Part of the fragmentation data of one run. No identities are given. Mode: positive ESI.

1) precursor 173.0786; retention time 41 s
Product m/z:
107.950; 125.959; 125.984; 126.969; 131.932; 131.948; 133.113; 139.999; 143.994; 147.947; 149.945; 150.015; 153.930; 153.955; 155.975; 155.998; 167.951; 173.076
abundance:
118; 77; 135; 104; 128; 195; 175; 77; 121; 135; 64; 178; 104; 71; 192; 87; 188; 999

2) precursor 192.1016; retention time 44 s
Product m/z:
74.953; 81.069; 87.039; 105.963; 117.059; 121.960; 122.970; 123.968; 126.960; 132.921; 133.062; 134.061; 144.061; 149.953; 150.090; 153.954; 157.980; 163.943; 165.058; 167.964; 169.958; 174.089; 181.039; 181.947; 192.104
abundance:
44; 44; 53; 41; 45; 22; 59; 48; 73; 52; 41; 140; 55; 33; 55; 44; 83; 55; 36; 134; 76; 22; 55; 34; 999

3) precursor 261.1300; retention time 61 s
Product m/z:
135.971; 150.981; 194.959; 200.093; 215.132; 219.099; 230.928; 236.016; 236.978; 261.130
abundance:
68; 74; 114; 91; 120; 57; 31; 163; 100; 999

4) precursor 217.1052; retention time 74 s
Product m/z:
76.969; 129.973; 138.028; 147.984; 151.941; 174.993; 181.117; 183.014; 183.038; 193.982; 217.105
abundance:
81; 76; 81; 83; 103; 43; 71; 50; 81; 86; 999

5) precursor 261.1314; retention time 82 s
Product m/z:
101.942; 163.154; 192.055; 194.998; 196.925; 247.966; 256.926
abundance:
463; 680; 637; 405; 594; 999; 651

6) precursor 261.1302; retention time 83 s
Product m/z:
129.050; 151.978; 164.914; 168.931; 218.909; 237.911; 237.977; 241.923; 259.116; 261.134
abundance:
87; 65; 136; 87; 161; 96; 111; 93; 226; 999

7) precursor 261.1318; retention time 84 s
Product m/z:
130.964; 172.945; 178.987; 196.924; 241.819; 241.932; 254.898; 255.915; 261.128
abundance:
154; 136; 79; 58; 51; 45; 67; 173; 999

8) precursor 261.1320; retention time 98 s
Product m/z:
81.069; 174.102; 188.953; 214.027; 214.931; 219.908; 234.949; 236.948; 240.936; 255.998; 261.133
abundance:
137; 106; 117; 93; 65; 72; 134; 86; 58; 100; 999

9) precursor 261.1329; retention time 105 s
Product m/z:
120.982; 154.962; 195.018; 200.950; 207.133; 238.942; 261.133
abundance:
72; 91; 75; 69; 97; 106; 999

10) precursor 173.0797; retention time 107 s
Product m/z:
80.990; 84.961; 122.019; 129.994; 131.928; 132.958; 148.979; 149.943; 150.008; 167.948; 173.079
abundance:
40; 83; 174; 54; 185; 65; 97; 373; 171; 162; 999

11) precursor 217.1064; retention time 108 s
Product m/z:
111.124; 145.968; 155.068; 176.990; 194.947; 209.918; 214.852; 215.101
abundance:
276; 517; 999; 741; 431; 620; 345; 500

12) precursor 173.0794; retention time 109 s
Product m/z:
84.961; 104.959; 109.098; 109.970; 119.950; 122.019; 126.972; 142.115; 145.076; 148.973; 149.945; 150.016; 159.086; 167.950; 173.081
abundance:
158; 138; 106; 89; 138; 207; 126; 171; 264; 69; 252; 577; 211; 97; 999

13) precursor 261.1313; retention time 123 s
Product m/z:
183.906; 197.963; 213.922; 215.943; 236.953; 254.962
abundance:
999; 423; 672; 596; 711; 519

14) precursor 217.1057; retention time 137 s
Product m/z:
121.993; 131.970; 149.011; 159.994; 175.980; 176.934; 176.990; 193.957; 212.954; 217.104
abundance:
111; 82; 41; 156; 78; 100; 134; 134; 115; 999

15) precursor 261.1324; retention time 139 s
Product m/z:
174.983; 191.002; 205.951; 214.936; 232.977; 236.945; 258.928; 259.117; 261.131
abundance:
87; 74; 93; 53; 47; 87; 68; 71; 999

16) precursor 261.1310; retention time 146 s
Product m/z:
84.960; 128.878; 140.005; 142.965; 173.997; 195.960; 213.986; 219.969; 259.112; 261.133
abundance:
54; 67; 52; 61; 52; 52; 43; 72; 80; 999

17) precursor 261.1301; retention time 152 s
Product m/z:
110.070; 124.119; 170.941; 187.005; 190.971; 191.000; 209.108; 213.970; 237.000; 238.944; 243.083; 243.147; 255.926; 261.128
abundance:
98; 208; 126; 171; 196; 122; 49; 98; 114; 122; 94; 126; 98; 999

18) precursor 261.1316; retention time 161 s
Product m/z:
84.959; 168.921; 172.951; 199.938; 200.202; 203.071; 220.790; 221.055; 225.140; 238.992; 239.076; 249.942; 254.956; 261.129
abundance:
67; 54; 69; 69; 58; 60; 27; 48; 73; 50; 56; 71; 56; 999

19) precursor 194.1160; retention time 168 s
Product m/z:
89.058; 123.961; 133.084; 135.043; 136.053; 169.966; 177.083; 184.966; 189.004; 194.116
abundance:
106; 109; 76; 174; 137; 84; 92; 90; 98; 999

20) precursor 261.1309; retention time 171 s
Product m/z:
171.949; 175.004; 199.180; 217.018; 239.011; 245.030; 249.879; 259.117; 261.130
abundance:
126; 56; 91; 111; 64; 120; 70; 76; 999

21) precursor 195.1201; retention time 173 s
Product m/z:
89.060; 107.048; 108.960; 109.959; 121.103; 123.962; 126.103; 127.074; 133.088; 134.086; 135.044; 137.039; 139.060; 140.952; 145.904; 150.975; 152.958; 163.035; 164.981; 170.942; 170.980; 171.958; 177.103; 178.114; 179.040; 182.106; 190.962; 195.117
abundance:
302; 186; 52; 63; 88; 55; 72; 61; 286; 52; 393; 61; 140; 52; 61; 52; 63; 79; 87; 125; 55; 214; 94; 66; 70; 65; 52; 999

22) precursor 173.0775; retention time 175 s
Product m/z:
84.958; 117.070; 131.902; 131.927; 148.979; 149.939; 150.018; 155.001; 155.977; 159.028; 167.952; 167.971; 173.078
abundance:
108; 137; 83; 153; 224; 435; 352; 129; 448; 158; 116; 133; 999

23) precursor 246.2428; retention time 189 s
Product m/z:
88.075; 106.086; 108.956; 124.083; 133.109; 183.124; 228.233; 246.240
abundance:
143; 63; 61; 133; 92; 78; 67; 999

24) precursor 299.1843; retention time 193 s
Product m/z:
158.976; 164.102; 180.175; 193.121; 252.933; 257.243; 258.255; 283.182; 283.313; 297.140; 297.195; 299.181
abundance:
64; 23; 54; 50; 79; 54; 73; 39; 44; 60; 42; 999

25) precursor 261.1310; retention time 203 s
Product m/z:
99.986; 199.167; 218.103; 253.955; 259.118; 261.131
abundance:
82; 70; 79; 76; 250; 999

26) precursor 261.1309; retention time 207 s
Product m/z:
125.044; 141.093; 156.975; 201.128; 254.936; 259.114
abundance:
760; 999; 825; 781; 261; 564

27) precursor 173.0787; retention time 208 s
Product m/z:
87.048; 132.003; 143.982; 150.016; 166.949; 173.080
abundance:
126; 101; 126; 234; 97; 999

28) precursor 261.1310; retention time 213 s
Product m/z:
209.969; 233.913; 261.130
abundance:
89; 102; 999

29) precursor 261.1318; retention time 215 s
Product m/z:
83.085; 122.106; 123.942; 159.889; 202.158; 204.106; 209.905; 214.932; 225.083; 261.133
abundance:
82; 86; 43; 63; 99; 86; 139; 79; 66; 999

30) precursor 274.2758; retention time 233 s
Product m/z:
88.074; 106.084; 161.086; 171.138; 190.129; 211.205; 229.095; 274.276
abundance:
122; 74; 61; 61; 108; 65; 45; 999

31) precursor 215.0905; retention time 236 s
Product m/z:
113.975; 123.084; 169.934; 190.969; 210.928; 215.089
abundance:
115; 81; 79; 43; 74; 999

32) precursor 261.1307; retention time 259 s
Product m/z:
158.067; 181.112; 222.890; 236.880; 259.110; 261.132
abundance:
112; 99; 105; 125; 82; 999

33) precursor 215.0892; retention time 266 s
Product m/z:
173.165; 215.088
abundance:
65; 999

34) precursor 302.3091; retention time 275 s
Product m/z:
88.051; 95.084; 112.123; 129.076; 147.115; 194.015; 218.879; 238.881; 240.267; 240.879; 259.285; 262.956; 268.923; 280.169; 283.148; 284.304; 285.299; 302.306
abundance:
103; 83; 85; 120; 100; 65; 75; 58; 118; 60; 65; 70; 83; 93; 48; 108; 68; 999

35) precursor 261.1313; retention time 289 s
Product m/z:
98.105; 199.175; 210.895; 244.169; 249.911; 261.135
abundance:
207; 140; 126; 140; 175; 999

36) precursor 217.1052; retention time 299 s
Product m/z:
117.070; 133.928; 217.104
abundance:
133; 120; 999

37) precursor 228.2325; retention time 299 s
Product m/z:
88.074; 102.086; 124.955; 160.982; 207.944; 224.937; 228.235
abundance:
77; 28; 107; 70; 58; 96; 999

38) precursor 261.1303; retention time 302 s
Product m/z:
95.086; 129.070; 173.089; 231.893; 239.884; 259.113; 261.130
abundance:
125; 111; 68; 100; 153; 125; 999

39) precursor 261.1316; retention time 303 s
Product m/z:
84.956; 99.042; 231.123; 241.231; 259.111; 259.245; 261.130
abundance:
55; 103; 103; 60; 143; 38; 999

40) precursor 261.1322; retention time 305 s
Product m/z:
121.969; 131.973; 190.954; 258.228; 261.133
abundance:
253; 197; 112; 56; 999

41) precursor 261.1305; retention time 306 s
Product m/z:
123.044; 148.077; 151.137; 185.923; 211.002; 240.899; 242.248; 259.117; 261.132
abundance:
123; 108; 94; 97; 37; 120; 49; 71; 999

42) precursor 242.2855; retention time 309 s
Product m/z:
121.108; 128.919; 130.008; 172.902; 184.883
abundance:
999; 307; 973; 973; 640

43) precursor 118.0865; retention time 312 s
Product m/z:
112.952; 118.085
abundance:
136; 999

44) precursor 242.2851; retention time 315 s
Product m/z:
83.083; 196.896; 219.875; 224.164; 242.287
abundance:
86; 88; 68; 106; 999

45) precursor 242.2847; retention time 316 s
Product m/z:
136.072; 139.076; 171.077; 242.286
abundance:
85; 117; 53; 999

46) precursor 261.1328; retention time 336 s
Product m/z:
124.087; 148.088; 161.114; 236.901; 259.107; 261.133
abundance:
43; 58; 64; 66; 150; 999

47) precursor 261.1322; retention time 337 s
Product m/z:
136.036; 227.084; 235.893; 243.177; 254.949; 259.064; 259.105; 261.130
abundance:
80; 54; 85; 85; 52; 45; 102; 999

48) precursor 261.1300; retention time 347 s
Product m/z:
210.956; 213.108; 259.120
abundance:
999; 215; 666

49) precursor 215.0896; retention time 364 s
Product m/z:
212.512; 215.089
abundance:
31; 999

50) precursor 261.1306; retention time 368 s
Product m/z:
198.173; 259.112; 261.132
abundance:
98; 163; 999

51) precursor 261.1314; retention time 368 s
Product m/z:
119.089; 129.058; 157.135; 200.178; 229.145; 259.104; 261.130
abundance:
63; 77; 66; 59; 50; 106; 999

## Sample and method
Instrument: maXis
Run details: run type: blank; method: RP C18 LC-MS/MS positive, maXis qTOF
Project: AMG 500 antibiotics 09222016
